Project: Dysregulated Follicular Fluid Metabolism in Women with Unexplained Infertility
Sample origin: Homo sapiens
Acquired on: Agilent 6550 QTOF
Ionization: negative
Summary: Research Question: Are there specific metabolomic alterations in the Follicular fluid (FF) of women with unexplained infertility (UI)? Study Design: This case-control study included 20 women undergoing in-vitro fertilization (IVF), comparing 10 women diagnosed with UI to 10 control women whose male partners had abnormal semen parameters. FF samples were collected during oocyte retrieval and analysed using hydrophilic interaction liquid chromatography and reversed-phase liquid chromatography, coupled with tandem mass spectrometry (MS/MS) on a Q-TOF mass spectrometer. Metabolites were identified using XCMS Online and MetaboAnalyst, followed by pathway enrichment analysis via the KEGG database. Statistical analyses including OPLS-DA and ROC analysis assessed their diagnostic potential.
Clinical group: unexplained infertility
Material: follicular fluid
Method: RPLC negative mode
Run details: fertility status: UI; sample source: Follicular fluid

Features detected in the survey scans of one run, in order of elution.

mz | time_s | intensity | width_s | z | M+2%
342.2634 | 525 | 2.1e3 | 23 | - | -
244.9877 | 525 | 1.7e3 | 44 | - | -
760.4786 | 525 | 1.1e3 | 23 | - | -
307.2033 | 525 | 1.1e3 | 20 | - | -
242.0793 | 530 | 1.2e3 | 26 | - | -
320.9917 | 530 | 1.1e3 | 26 | - | -
367.2143 | 530 | 1.1e3 | 24 | - | -
862.4898 | 532 | 2.3e3 | 57 | - | -
312.2540 | 532 | 2.0e3 | 24 | - | -
381.2213 | 532 | 1.9e3 | 20 | - | -
384.2725 | 532 | 1.8e3 | 20 | - | -
224.0677 | 532 | 1.8e3 | 39 | - | -
643.2829 | 537 | 3.1e3 | 39 | - | -
386.2376 | 537 | 2.9e3 | 36 | - | -
753.0374 | 537 | 1.4e3 | 31 | - | -
486.2919 | 537 | 1.1e3 | 16 | - | -
999.6391 | 540 | 2.6e3 | 39 | - | -
471.2285 | 540 | 2.2e3 | 39 | - | -
931.6144 | 540 | 1.8e3 | 21 | - | -
537.3265 | 540 | 1.7e3 | 34 | - | -
735.0285 | 540 | 1.4e3 | 63 | - | -
332.9986 | 540 | 1.2e3 | 26 | - | -
338.2687 | 546 | 2.7e3 | 24 | - | -
497.2931 | 546 | 2.4e3 | 39 | - | -
285.2428 | 546 | 1.9e3 | 29 | - | -
362.2387 | 546 | 1.9e3 | 26 | - | -
592.2993 | 546 | 1.8e3 | 49 | - | -
842.5890 | 546 | 1.7e3 | 19 | - | -
571.2888 | 546 | 1.3e3 | 24 | - | -
270.9833 | 546 | 1.3e3 | 19 | - | -
326.2698 | 546 | 1.1e3 | 19 | - | -
614.3436 | 548 | 2.9e3 | 34 | - | -
957.6323 | 548 | 1.5e3 | 16 | - | -
457.2363 | 553 | 3.2e3 | 35 | - | -
846.5317 | 553 | 2.8e3 | 26 | - | -
388.2537 | 556 | 3.3e3 | 32 | - | -
592.2569 | 556 | 3.2e3 | 58 | - | -
409.2369 | 556 | 3.0e3 | 41 | - | -
642.1990 | 556 | 2.7e3 | 58 | - | -
640.2015 | 556 | 2.5e3 | 62 | - | -
